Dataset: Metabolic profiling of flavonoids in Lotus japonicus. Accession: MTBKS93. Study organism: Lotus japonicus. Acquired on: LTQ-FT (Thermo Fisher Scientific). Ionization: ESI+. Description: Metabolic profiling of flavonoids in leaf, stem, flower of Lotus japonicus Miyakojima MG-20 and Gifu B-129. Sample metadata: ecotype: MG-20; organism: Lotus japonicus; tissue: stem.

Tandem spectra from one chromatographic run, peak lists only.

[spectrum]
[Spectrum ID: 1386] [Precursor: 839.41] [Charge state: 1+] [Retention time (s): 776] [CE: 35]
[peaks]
821.67;85.1
821.13;68.8
810.36;69.1
808.51;56.9
801.64;50.1
789.57;57.7
776.32;100.0
775.96;60.9
765.50;74.2
762.95;52.4
748.82;50.5
709.23;44.8
708.80;69.6
707.22;79.6
694.73;67.2
692.74;45.1
645.76;56.6
626.05;43.9

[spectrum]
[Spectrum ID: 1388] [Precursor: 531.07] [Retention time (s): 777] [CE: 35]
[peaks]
384.87;14.5
383.91;100.0
382.89;15.4

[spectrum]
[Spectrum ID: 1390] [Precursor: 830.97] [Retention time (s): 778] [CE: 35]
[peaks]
813.93;22.7
813.73;27.6
812.79;100.0
811.82;26.2
810.83;75.5
796.88;14.6
794.91;23.8
792.88;17.3
741.81;49.5
739.73;35.3
702.83;22.1
701.85;93.1
700.81;20.9
699.85;59.7
683.95;25.9
612.72;17.3
447.91;26.8
445.92;26.6

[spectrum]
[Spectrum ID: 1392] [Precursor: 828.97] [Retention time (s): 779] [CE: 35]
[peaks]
812.77;44.4
811.86;31.2
811.65;24.5
810.87;79.7
792.98;26.3
792.69;24.9
742.81;17.1
740.86;19.5
739.77;49.6
701.95;15.2
701.68;16.5
700.77;21.8
699.78;100.0
681.96;30.9
681.70;21.7
582.59;16.4
570.80;17.8
445.87;30.9

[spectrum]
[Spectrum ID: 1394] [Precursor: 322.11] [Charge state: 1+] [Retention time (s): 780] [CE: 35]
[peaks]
304.01;6.3
232.91;4.8
193.95;6.5
192.91;100.0
175.91;13.6
174.96;3.4
157.95;7.3

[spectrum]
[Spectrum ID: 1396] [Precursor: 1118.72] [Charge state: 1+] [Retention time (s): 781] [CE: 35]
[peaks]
1101.69;19.7
1101.34;100.0
1100.72;19.5
1099.49;27.1
1083.23;23.5
1043.69;15.8
1043.06;23.1
1038.73;17.6
1031.18;33.9
1021.72;56.0
1003.57;15.6
971.33;17.6
969.85;17.2
820.60;22.6
796.85;27.0
759.79;15.9
730.73;17.2
665.33;20.4

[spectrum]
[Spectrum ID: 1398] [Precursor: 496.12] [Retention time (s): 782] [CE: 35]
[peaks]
478.03;5.5
476.78;2.9
476.28;2.4
471.64;2.3
454.79;2.4
453.69;4.2
450.78;3.6
449.96;3.6
448.85;3.3
367.97;10.2
366.97;68.4
349.07;5.2
323.04;10.0
322.70;5.0
321.96;100.0
321.00;3.3
192.96;24.4
175.78;4.2

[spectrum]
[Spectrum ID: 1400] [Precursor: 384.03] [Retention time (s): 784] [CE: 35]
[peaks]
366.91;6.4
365.91;23.9
364.87;3.3
338.90;3.8
336.97;3.6
295.92;9.2
294.93;100.0
266.94;4.9
254.95;4.6
237.91;4.5
236.87;2.3

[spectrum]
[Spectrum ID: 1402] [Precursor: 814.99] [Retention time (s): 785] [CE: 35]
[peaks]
666.62;4.5
618.93;6.5
616.95;6.7
533.78;9.5
533.47;6.8
532.82;5.1
531.92;9.3
457.51;8.2
457.17;7.3
441.86;29.3
440.90;16.3
439.87;100.0
438.91;17.5
437.95;73.0
347.74;4.8
345.89;14.1
343.91;17.2
241.95;10.1

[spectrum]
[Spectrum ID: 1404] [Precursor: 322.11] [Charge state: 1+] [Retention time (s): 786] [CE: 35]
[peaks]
304.01;5.8
233.02;3.6
193.98;6.0
193.00;100.0
175.94;12.3
174.91;2.7
157.90;5.0

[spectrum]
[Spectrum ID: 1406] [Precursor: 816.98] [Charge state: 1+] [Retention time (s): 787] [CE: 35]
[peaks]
618.86;5.3
536.13;4.8
535.86;7.3
533.92;12.2
531.87;6.0
457.59;8.2
443.87;6.0
441.84;46.2
441.02;14.6
440.79;15.2
439.85;100.0
438.87;11.2
437.90;45.8
347.81;10.7
345.91;23.7
344.00;11.6
243.94;7.0
241.95;7.9

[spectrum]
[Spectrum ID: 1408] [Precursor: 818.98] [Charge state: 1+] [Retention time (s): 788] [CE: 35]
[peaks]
722.84;5.3
621.00;6.5
619.06;8.9
535.90;16.2
533.83;15.9
459.48;6.1
457.57;6.1
443.91;15.1
442.87;14.3
441.87;87.5
440.89;20.8
439.83;100.0
438.87;5.0
437.89;19.8
347.86;14.3
345.87;23.9
244.05;7.6
241.85;8.6

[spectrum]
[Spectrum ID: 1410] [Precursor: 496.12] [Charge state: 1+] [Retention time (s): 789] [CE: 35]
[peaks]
478.18;2.0
450.91;2.7
449.80;2.5
448.77;2.1
368.04;9.1
367.63;2.4
367.08;80.7
348.92;4.0
346.91;3.4
323.08;10.2
322.07;100.0
320.96;2.4
193.00;23.4
176.00;2.5
175.83;2.1

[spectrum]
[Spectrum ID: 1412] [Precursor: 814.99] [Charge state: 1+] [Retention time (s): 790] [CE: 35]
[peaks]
722.18;3.9
665.81;3.9
619.00;4.8
617.05;6.1
533.80;14.0
531.82;9.6
457.54;6.9
457.37;8.5
441.88;24.2
440.91;10.8
439.83;100.0
438.86;20.6
437.90;72.9
402.00;4.9
345.86;16.2
343.81;19.4
243.81;4.5
241.92;11.8

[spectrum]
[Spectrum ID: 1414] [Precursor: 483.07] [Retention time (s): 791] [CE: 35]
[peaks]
459.42;3.0
442.85;4.7
441.82;26.6
440.79;8.5
439.91;2.1
335.92;6.6
334.86;100.0
333.91;3.4

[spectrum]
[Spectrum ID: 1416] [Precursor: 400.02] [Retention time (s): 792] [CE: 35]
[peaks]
390.27;17.2
382.99;41.2
382.79;41.8
381.81;45.2
380.82;70.2
379.32;14.6
364.81;17.7
362.86;28.8
358.77;89.6
355.04;16.0
354.78;16.7
353.85;14.8
338.96;93.5
337.80;26.9
336.83;100.0
326.52;15.1
294.77;14.1
293.93;21.0

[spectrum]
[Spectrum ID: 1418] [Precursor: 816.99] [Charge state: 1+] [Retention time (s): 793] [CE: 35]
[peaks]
621.04;3.8
619.00;5.6
535.79;5.3
533.91;15.4
531.90;4.7
457.52;5.7
443.88;5.4
441.83;43.3
440.86;16.3
439.90;100.0
438.93;11.0
437.96;40.9
347.88;10.9
345.94;19.2
344.02;6.3
343.80;6.4
243.96;5.8
241.98;7.1

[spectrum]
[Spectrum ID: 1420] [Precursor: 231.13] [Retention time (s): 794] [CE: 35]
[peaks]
203.96;8.0
202.97;70.8
189.94;6.1
186.06;11.7
185.02;100.0
157.05;2.3
156.05;26.2
128.04;3.8
101.90;3.0

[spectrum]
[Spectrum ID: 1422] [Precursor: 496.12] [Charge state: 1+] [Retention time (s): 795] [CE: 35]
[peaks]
407.02;2.2
368.00;8.6
367.05;77.0
323.02;11.4
322.02;100.0
192.93;22.9
175.94;2.6
158.00;2.3

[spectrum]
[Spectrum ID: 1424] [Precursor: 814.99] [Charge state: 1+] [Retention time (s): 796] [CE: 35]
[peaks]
619.01;5.1
617.18;3.2
616.89;5.0
533.88;9.1
531.91;5.9
531.70;5.9
457.79;4.1
457.50;4.7
457.25;3.8
441.82;20.6
440.85;10.4
439.91;100.0
438.94;13.3
437.93;78.8
347.90;4.2
345.92;12.8
343.86;15.9
242.00;12.9

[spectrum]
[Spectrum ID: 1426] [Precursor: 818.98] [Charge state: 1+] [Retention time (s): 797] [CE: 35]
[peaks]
620.94;7.5
536.00;10.5
535.76;10.7
533.88;12.9
457.58;6.5
457.24;6.1
443.90;20.2
442.83;19.3
441.91;100.0
440.88;19.0
439.86;95.1
438.95;7.2
437.83;20.5
347.87;18.9
345.88;20.0
343.91;8.3
243.96;7.8
242.00;8.6

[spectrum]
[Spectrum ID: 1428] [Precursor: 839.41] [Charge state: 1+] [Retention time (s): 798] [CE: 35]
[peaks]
821.59;45.1
819.80;58.7
818.78;42.0
803.65;46.2
788.63;45.9
776.39;68.3
767.33;46.1
765.18;81.7
764.58;54.5
708.39;47.3
707.81;65.7
690.87;79.3
690.63;100.0
690.17;44.8
689.86;87.7
689.63;75.0
666.09;58.7
602.58;55.3

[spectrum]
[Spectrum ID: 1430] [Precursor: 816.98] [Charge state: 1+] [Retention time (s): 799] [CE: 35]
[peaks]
620.96;5.8
619.12;5.2
535.90;4.9
535.66;6.7
533.99;12.6
533.80;11.3
457.42;8.1
442.84;5.6
441.82;43.7
440.99;15.2
440.83;16.4
439.91;100.0
438.90;7.4
437.92;35.4
347.86;6.9
345.91;20.4
343.88;10.9
241.99;6.4

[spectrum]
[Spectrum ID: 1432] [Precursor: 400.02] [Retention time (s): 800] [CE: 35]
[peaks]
382.77;32.2
381.79;100.0
380.86;35.4
358.83;30.8
355.85;22.0
354.75;7.8
352.82;6.1
338.87;22.4
337.82;71.8
336.82;32.5
312.80;6.1
310.84;6.8
294.84;17.8
293.90;92.1
292.82;16.9
251.82;19.9
250.74;6.0
131.95;6.2

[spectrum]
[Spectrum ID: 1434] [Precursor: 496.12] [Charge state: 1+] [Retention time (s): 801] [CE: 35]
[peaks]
451.86;2.8
368.01;9.0
367.03;67.1
348.99;2.1
323.01;8.7
322.02;100.0
319.94;2.7
193.04;20.6
175.84;2.6

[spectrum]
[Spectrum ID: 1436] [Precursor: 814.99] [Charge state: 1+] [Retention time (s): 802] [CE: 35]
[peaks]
618.96;12.8
617.05;8.0
535.85;5.8
533.90;12.8
531.73;9.6
457.42;8.5
455.54;4.1
455.22;5.0
441.92;24.1
440.97;16.9
439.87;100.0
438.99;14.3
437.90;71.7
345.91;16.0
344.95;5.2
343.86;18.7
243.87;5.9
241.87;10.9

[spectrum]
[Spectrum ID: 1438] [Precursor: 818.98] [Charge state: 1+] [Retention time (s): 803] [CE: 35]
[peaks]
621.04;8.6
618.87;5.3
535.77;8.8
533.89;10.9
459.59;5.5
457.31;9.7
443.86;18.8
442.92;11.4
441.92;100.0
440.96;22.8
439.91;99.1
438.81;8.0
437.83;12.9
347.94;15.0
345.90;23.3
343.87;8.4
243.95;5.4
242.00;10.5

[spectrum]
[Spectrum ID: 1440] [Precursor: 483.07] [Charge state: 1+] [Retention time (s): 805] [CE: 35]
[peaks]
459.61;2.1
459.33;2.1
442.86;4.0
441.91;23.5
440.91;7.1
335.91;6.8
334.95;100.0
334.05;2.2

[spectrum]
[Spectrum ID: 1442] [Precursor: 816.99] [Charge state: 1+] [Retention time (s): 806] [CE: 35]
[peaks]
618.94;6.9
535.88;6.2
533.91;12.7
533.65;8.3
531.77;6.4
457.58;5.6
457.29;5.7
443.90;9.0
441.90;53.6
440.87;19.3
439.85;100.0
438.87;10.0
437.83;50.6
347.82;9.3
345.82;19.7
343.87;7.9
244.00;5.9
241.91;8.7

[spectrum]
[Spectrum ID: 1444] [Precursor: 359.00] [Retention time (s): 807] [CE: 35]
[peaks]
340.85;4.3
313.80;7.5
297.87;5.6
296.91;100.0

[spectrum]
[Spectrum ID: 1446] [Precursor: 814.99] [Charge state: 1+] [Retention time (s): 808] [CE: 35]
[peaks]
619.08;5.5
618.85;4.8
617.07;4.8
535.90;4.2
533.91;20.2
531.84;11.4
457.53;6.0
457.26;5.1
455.46;5.8
441.90;28.2
440.92;13.8
439.91;93.8
438.85;12.7
437.90;100.0
345.90;16.1
343.86;19.3
244.03;4.1
241.95;9.4

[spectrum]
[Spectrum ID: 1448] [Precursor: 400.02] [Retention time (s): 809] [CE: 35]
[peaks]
382.76;20.1
381.79;100.0
380.86;41.0
362.85;9.9
358.82;59.8
355.88;13.6
354.90;9.5
338.89;38.0
337.89;80.0
336.92;32.7
313.96;6.8
312.83;7.5
294.88;21.1
293.86;92.9
292.82;22.4
291.83;6.8
251.84;18.8
250.76;6.6

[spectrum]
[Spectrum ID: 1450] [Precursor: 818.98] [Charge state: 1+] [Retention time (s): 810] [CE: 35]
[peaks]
621.09;5.8
618.91;6.5
535.78;13.3
533.81;12.0
461.55;5.6
459.50;8.8
443.85;22.6
442.83;15.9
441.83;99.7
440.88;23.1
439.88;100.0
439.02;5.1
438.07;12.1
437.84;14.9
347.87;19.9
345.88;21.5
243.98;6.6
242.04;10.0

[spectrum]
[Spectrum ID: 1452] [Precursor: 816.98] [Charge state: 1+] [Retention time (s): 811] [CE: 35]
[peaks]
619.04;5.0
535.96;6.8
534.97;5.2
533.91;11.6
531.87;6.3
457.54;6.4
443.93;4.8
442.88;4.6
441.91;42.4
440.93;17.9
439.92;100.0
438.92;8.3
437.88;31.2
347.92;6.9
346.99;4.7
345.87;11.2
343.85;9.4
241.96;5.5

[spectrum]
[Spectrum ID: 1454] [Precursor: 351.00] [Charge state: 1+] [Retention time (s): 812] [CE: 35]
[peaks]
332.86;4.5
306.81;6.2
306.61;5.8
305.76;55.3
290.94;4.6
289.90;12.4
288.91;100.0
287.67;20.8
262.83;3.9
259.87;11.2
226.90;3.1

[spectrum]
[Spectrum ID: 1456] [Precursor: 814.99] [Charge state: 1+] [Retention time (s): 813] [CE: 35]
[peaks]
619.21;4.5
618.93;4.5
616.87;4.8
533.83;15.6
531.87;13.4
457.50;6.1
455.49;5.5
455.13;3.9
441.87;21.5
440.86;10.0
439.86;100.0
438.81;14.5
437.92;95.8
345.91;13.7
343.91;22.7
341.79;3.8
243.97;6.7
241.99;12.3

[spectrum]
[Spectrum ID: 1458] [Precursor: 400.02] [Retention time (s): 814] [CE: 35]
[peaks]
382.82;23.8
381.78;100.0
380.86;34.2
376.45;8.8
358.79;44.5
355.89;14.1
354.86;12.6
338.90;26.8
338.66;18.0
337.84;70.6
336.89;30.2
325.98;10.9
313.78;10.8
294.91;19.4
293.91;89.7
292.89;15.6
251.98;18.8
251.83;19.6

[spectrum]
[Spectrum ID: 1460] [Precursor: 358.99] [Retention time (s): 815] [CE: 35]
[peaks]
340.84;3.7
313.83;8.9
297.83;7.7
296.83;100.0
198.01;5.8

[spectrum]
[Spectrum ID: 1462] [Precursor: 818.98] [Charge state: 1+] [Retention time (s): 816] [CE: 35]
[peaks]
620.88;6.9
618.91;5.2
535.87;10.6
533.88;14.3
457.64;5.2
457.30;7.4
443.91;20.2
442.89;14.1
441.91;95.1
440.91;17.7
439.88;100.0
438.88;5.4
437.89;18.0
347.88;17.3
345.91;18.2
343.81;7.7
244.02;6.3
242.00;7.9

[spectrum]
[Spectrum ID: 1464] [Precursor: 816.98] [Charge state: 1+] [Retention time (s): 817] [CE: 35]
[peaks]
619.00;4.6
535.91;7.7
533.88;10.4
531.91;5.7
457.56;6.7
443.95;4.4
441.86;39.6
440.91;19.3
439.91;100.0
438.91;11.8
437.94;30.2
347.95;9.6
345.99;12.1
345.80;12.5
344.85;4.2
343.83;10.9
244.05;6.5
242.05;7.4

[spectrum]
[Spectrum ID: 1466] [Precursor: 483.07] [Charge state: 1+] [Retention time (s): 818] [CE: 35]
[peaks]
459.50;2.1
442.77;3.1
441.82;17.6
440.83;6.7
335.95;7.0
334.96;100.0
272.90;2.1

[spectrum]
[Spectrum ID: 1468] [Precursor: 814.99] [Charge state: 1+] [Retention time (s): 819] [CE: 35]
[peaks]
619.13;6.6
618.88;5.8
535.91;6.0
533.91;13.9
533.65;8.6
531.96;11.5
531.69;9.3
457.63;8.5
457.37;6.0
455.59;6.3
441.85;24.7
440.78;9.2
439.80;100.0
438.87;12.4
437.90;87.5
345.88;16.9
343.87;27.2
241.93;10.1

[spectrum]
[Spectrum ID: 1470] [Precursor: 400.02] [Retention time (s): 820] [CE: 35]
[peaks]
382.77;17.3
381.76;100.0
380.78;32.7
358.78;13.7
356.91;4.7
355.91;16.7
354.94;14.0
338.83;16.8
337.78;61.0
336.85;20.7
313.81;5.9
311.05;7.3
294.86;12.0
293.91;89.3
292.91;17.7
291.87;4.5
251.91;13.4
250.01;5.4

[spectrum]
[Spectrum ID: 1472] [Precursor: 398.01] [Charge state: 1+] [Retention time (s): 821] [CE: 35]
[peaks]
380.75;12.4
379.77;100.0
354.96;3.8
353.86;13.2
336.86;14.2
335.85;55.0
335.00;5.1
311.90;7.4
308.92;4.9
304.86;9.0
292.81;7.4
291.87;77.5
265.84;3.3
251.87;6.0
249.90;17.6
247.96;3.2
210.91;7.3
209.93;92.6

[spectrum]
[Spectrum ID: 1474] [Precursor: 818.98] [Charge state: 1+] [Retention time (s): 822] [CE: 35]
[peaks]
669.68;6.3
618.95;7.1
535.83;14.2
533.93;15.3
459.46;7.7
457.58;6.5
457.29;5.3
443.89;17.7
442.92;13.9
441.89;82.9
440.91;16.5
439.86;100.0
437.87;17.9
347.92;17.2
345.90;17.5
343.85;8.0
244.03;11.2
242.02;7.8

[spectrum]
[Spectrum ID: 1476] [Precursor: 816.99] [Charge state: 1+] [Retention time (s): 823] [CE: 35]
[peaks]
669.77;5.5
619.06;9.1
535.81;7.6
534.83;5.7
533.87;12.0
457.63;6.8
457.37;5.3
443.96;7.0
442.93;5.2
441.86;41.8
440.78;12.7
439.86;100.0
438.85;9.0
437.90;39.7
347.83;8.6
345.91;16.4
343.92;10.7
241.94;6.7

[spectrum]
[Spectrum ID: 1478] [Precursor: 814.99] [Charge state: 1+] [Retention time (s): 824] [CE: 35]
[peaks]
666.77;5.7
619.00;7.5
535.87;6.9
533.86;17.0
531.80;13.5
457.56;6.7
457.28;6.4
455.62;6.0
455.43;6.7
441.94;33.6
440.96;12.8
439.91;100.0
438.86;16.8
437.87;83.8
345.90;18.5
343.88;27.2
244.04;6.2
241.87;12.3

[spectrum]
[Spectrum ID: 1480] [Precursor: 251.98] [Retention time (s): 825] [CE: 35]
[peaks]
233.86;16.0
231.40;5.7
230.40;2.9
205.91;8.3
190.83;4.6
189.86;100.0

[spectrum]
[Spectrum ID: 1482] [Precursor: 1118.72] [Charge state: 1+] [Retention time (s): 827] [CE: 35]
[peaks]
1101.72;13.4
1101.28;100.0
1100.95;18.7
1099.29;10.0
1074.88;13.4
1071.51;11.4
1043.82;12.0
1043.22;12.8
1014.42;12.7
988.96;13.5
978.82;10.7
969.64;19.4
969.35;24.8
968.23;8.2
790.79;23.2
732.24;8.2
683.21;8.4
664.82;8.9

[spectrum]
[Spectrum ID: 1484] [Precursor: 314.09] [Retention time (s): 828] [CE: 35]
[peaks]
306.03;13.3
305.51;69.2
305.01;16.4
294.99;12.0
286.00;12.7
283.06;14.2
282.50;25.1
273.57;12.2
271.88;11.5
270.95;10.2
270.72;11.1
269.05;16.5
256.96;9.9
249.97;18.1
249.52;76.8
247.89;11.3
246.96;11.4
129.98;100.0

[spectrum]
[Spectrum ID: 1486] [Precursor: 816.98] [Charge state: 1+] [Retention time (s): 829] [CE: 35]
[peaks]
618.85;5.7
536.01;5.3
535.77;5.8
533.90;12.8
531.82;4.1
457.49;6.3
443.86;4.0
442.91;3.4
441.91;45.2
440.90;13.9
439.91;100.0
438.92;8.9
437.95;33.6
347.86;7.5
345.91;16.6
343.89;9.5
244.04;3.9
241.94;6.0

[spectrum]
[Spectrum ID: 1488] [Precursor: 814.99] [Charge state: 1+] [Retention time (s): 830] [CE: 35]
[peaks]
618.99;4.9
616.80;5.5
533.88;11.7
531.89;13.7
457.62;5.5
457.28;8.0
455.36;4.8
441.90;20.2
440.95;9.0
439.89;100.0
438.90;14.4
437.91;80.2
347.85;5.7
345.94;14.6
343.84;15.9
341.89;4.7
244.00;3.8
241.88;10.0

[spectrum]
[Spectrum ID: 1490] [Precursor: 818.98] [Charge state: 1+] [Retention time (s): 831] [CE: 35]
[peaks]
722.71;5.9
536.08;7.6
535.77;13.4
533.88;15.0
459.38;6.1
457.54;7.2
443.88;15.8
442.81;13.0
441.86;95.4
440.90;22.9
439.89;100.0
437.94;20.8
347.99;9.5
347.79;12.3
345.92;19.0
343.91;8.0
243.96;6.1
242.04;6.1

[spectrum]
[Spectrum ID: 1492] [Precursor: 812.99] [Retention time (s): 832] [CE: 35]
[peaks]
803.26;9.3
802.80;30.3
788.69;22.3
738.23;11.9
737.72;38.9
737.26;100.0
736.79;24.3
736.23;13.0
681.09;14.2
680.78;45.5
680.18;19.7
532.00;9.3
531.80;9.2
439.92;47.2
438.85;9.7
437.88;64.8
345.88;9.5
343.90;13.1

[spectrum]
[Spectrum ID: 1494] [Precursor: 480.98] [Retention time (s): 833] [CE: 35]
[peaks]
457.58;7.6
457.21;5.2
456.92;3.4
456.50;2.4
443.91;2.7
440.90;16.8
439.90;100.0
438.90;15.5
362.85;2.1

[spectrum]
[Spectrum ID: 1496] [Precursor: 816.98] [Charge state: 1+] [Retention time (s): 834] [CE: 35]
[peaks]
618.98;6.4
535.84;9.3
533.88;14.7
459.66;4.5
459.46;4.2
457.71;5.9
457.45;5.5
441.83;53.1
440.79;20.2
439.82;100.0
438.90;11.3
437.87;34.8
347.83;7.6
346.87;4.2
345.96;19.5
343.90;10.1
243.97;9.3
241.96;11.2

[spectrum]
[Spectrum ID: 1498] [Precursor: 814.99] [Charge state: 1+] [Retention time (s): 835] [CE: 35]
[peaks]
619.00;6.7
533.85;15.1
531.90;7.8
457.62;5.9
457.33;4.3
455.39;4.8
441.85;23.2
440.85;7.7
439.83;100.0
438.86;17.7
437.92;63.7
347.85;3.3
345.88;17.5
343.83;14.7
341.89;5.8
243.89;4.5
242.04;9.6
241.83;6.8

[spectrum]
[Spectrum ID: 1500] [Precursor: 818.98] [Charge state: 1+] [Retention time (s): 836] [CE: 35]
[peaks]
536.00;12.1
535.79;11.2
533.93;12.7
457.60;5.2
457.28;5.5
443.90;15.3
443.02;11.0
442.83;11.3
441.90;77.7
440.90;16.1
439.90;100.0
438.87;5.1
437.90;16.6
347.90;12.0
345.89;18.2
343.87;7.5
243.98;5.7
241.96;7.2

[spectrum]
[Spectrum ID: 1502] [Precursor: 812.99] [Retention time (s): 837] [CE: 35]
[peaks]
802.77;42.0
802.19;14.1
794.23;9.8
793.96;10.0
788.77;20.4
737.71;28.3
737.27;100.0
736.62;17.7
723.37;10.9
681.16;15.8
680.76;36.7
680.09;12.7
533.86;10.9
531.89;10.5
439.86;50.0
438.91;12.0
437.81;93.6
343.84;18.3

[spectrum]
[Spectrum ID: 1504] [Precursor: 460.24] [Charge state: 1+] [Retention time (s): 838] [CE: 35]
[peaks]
443.20;11.6
442.17;29.6
418.68;4.9
403.23;10.4
385.09;11.8
372.87;9.9
354.87;7.0
332.12;14.7
331.11;100.0
314.03;10.4
313.04;35.3
311.27;4.8
311.04;6.7
286.04;14.1
269.07;6.3
268.01;36.5
185.08;4.9
184.93;5.0

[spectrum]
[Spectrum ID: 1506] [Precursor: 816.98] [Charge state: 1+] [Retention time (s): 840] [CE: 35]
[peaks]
620.99;4.2
618.95;4.7
535.99;4.1
533.87;10.1
531.88;5.3
457.50;6.5
442.95;4.4
441.91;46.8
440.91;16.2
439.87;100.0
438.91;9.6
437.92;47.1
347.95;6.3
345.87;16.0
343.85;9.6
244.02;4.1
243.83;3.9
241.92;5.6

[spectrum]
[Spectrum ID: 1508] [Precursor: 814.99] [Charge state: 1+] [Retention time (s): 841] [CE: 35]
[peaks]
619.09;5.7
618.81;5.2
616.95;10.0
534.11;8.1
533.84;8.8
531.90;9.1
455.58;5.3
455.30;5.0
441.90;23.7
440.91;7.1
439.91;100.0
438.91;14.2
437.86;79.3
345.96;13.7
343.97;15.8
343.70;7.5
242.15;6.1
241.86;8.5

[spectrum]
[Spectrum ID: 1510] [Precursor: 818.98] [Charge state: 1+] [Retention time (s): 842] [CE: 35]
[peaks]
618.96;7.6
535.87;10.2
533.90;14.2
457.29;7.0
443.91;18.0
443.02;8.7
442.72;8.9
441.83;94.0
440.85;19.1
439.82;100.0
438.87;8.4
437.99;16.6
437.80;17.0
347.86;12.8
345.87;22.3
343.87;10.3
243.91;8.0
241.88;10.6

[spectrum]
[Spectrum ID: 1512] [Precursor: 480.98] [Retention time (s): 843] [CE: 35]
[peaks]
457.65;7.1
457.29;7.2
456.80;2.3
440.84;17.7
439.86;100.0
438.87;12.0

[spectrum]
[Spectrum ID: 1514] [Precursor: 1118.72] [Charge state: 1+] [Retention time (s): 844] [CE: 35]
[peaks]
1101.46;100.0
1100.65;26.4
1099.28;24.3
1083.78;30.1
1082.14;11.3
1058.69;13.0
1051.69;12.9
1041.42;29.1
1026.66;14.0
1021.58;20.3
992.06;15.8
986.79;26.7
953.94;17.9
904.37;13.3
800.70;21.8
769.55;17.3
723.69;13.6
626.59;11.4

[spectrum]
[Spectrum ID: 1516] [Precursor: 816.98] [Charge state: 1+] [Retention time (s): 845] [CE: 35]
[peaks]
618.97;7.9
535.99;4.7
535.77;7.2
533.99;9.6
531.83;5.4
457.55;5.1
443.87;7.0
442.87;5.9
441.91;46.1
440.83;15.5
439.87;100.0
438.89;8.7
437.90;39.6
347.96;6.5
345.87;17.0
343.87;10.9
341.90;4.4
241.87;9.1

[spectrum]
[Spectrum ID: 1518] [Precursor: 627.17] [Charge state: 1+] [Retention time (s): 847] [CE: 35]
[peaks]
610.06;5.6
609.12;21.4
607.54;2.1
607.32;2.8
607.10;2.1
581.65;2.3
580.77;2.2
538.10;3.2
499.06;14.2
498.04;100.0
480.08;4.3
441.76;2.0
439.90;3.2
423.22;2.3
409.11;2.8
408.92;3.3
370.04;13.3
369.00;94.4

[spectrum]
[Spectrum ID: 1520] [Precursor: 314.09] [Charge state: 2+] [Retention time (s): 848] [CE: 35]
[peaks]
498.96;13.3
498.00;59.7
369.98;15.5
369.03;77.0
306.57;7.8
305.97;21.5
305.58;65.4
305.05;12.8
283.04;8.5
282.45;32.3
276.99;8.2
276.55;19.8
250.63;7.9
250.42;8.6
249.96;20.1
249.45;56.8
240.46;20.2
129.88;100.0

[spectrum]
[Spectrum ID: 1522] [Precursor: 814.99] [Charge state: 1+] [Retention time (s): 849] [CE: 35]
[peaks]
619.01;8.8
616.99;4.3
533.95;11.5
533.73;12.4
531.85;11.8
457.58;4.6
457.31;7.5
455.33;9.6
441.90;27.3
440.96;10.2
439.92;100.0
438.91;15.1
437.86;88.3
345.86;17.3
343.86;24.0
259.96;3.9
243.99;5.1
241.93;11.5

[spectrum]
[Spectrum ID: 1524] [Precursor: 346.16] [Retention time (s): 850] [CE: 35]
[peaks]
336.50;3.1
319.95;2.5
313.45;2.3
308.90;2.4
308.23;2.6
307.92;4.7
305.82;9.3
305.01;2.2
304.81;2.4
303.78;6.4
303.09;2.8
302.02;3.4
288.05;2.0
286.04;2.6
285.02;9.2
231.96;8.4
231.01;100.0
129.94;2.5

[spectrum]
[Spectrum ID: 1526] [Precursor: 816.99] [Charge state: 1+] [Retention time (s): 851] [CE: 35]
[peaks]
619.08;4.4
618.87;4.8
535.91;6.1
533.87;17.4
459.29;4.8
457.43;8.5
443.83;7.9
443.03;4.9
441.91;48.5
440.95;23.0
439.90;100.0
438.87;10.5
437.91;44.1
347.87;7.5
345.93;18.2
343.85;9.8
243.91;4.2
241.96;10.1

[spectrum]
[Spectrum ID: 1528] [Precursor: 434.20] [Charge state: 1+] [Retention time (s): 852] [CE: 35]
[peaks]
316.97;2.7
271.12;2.6
270.93;2.6
182.99;2.1
181.99;100.0
164.99;15.8
146.89;4.4
135.97;8.1

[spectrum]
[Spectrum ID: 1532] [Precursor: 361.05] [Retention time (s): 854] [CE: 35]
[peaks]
315.92;9.1
314.99;100.0
313.82;2.6

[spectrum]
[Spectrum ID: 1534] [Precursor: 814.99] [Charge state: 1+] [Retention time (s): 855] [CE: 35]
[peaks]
619.23;3.6
619.01;5.4
616.94;5.2
535.79;4.0
533.82;12.3
531.87;13.3
457.55;6.5
457.25;3.6
455.48;6.0
441.84;19.0
440.81;9.4
439.82;100.0
438.89;11.2
437.91;82.3
345.85;12.6
344.84;3.2
343.90;19.2
241.95;10.6
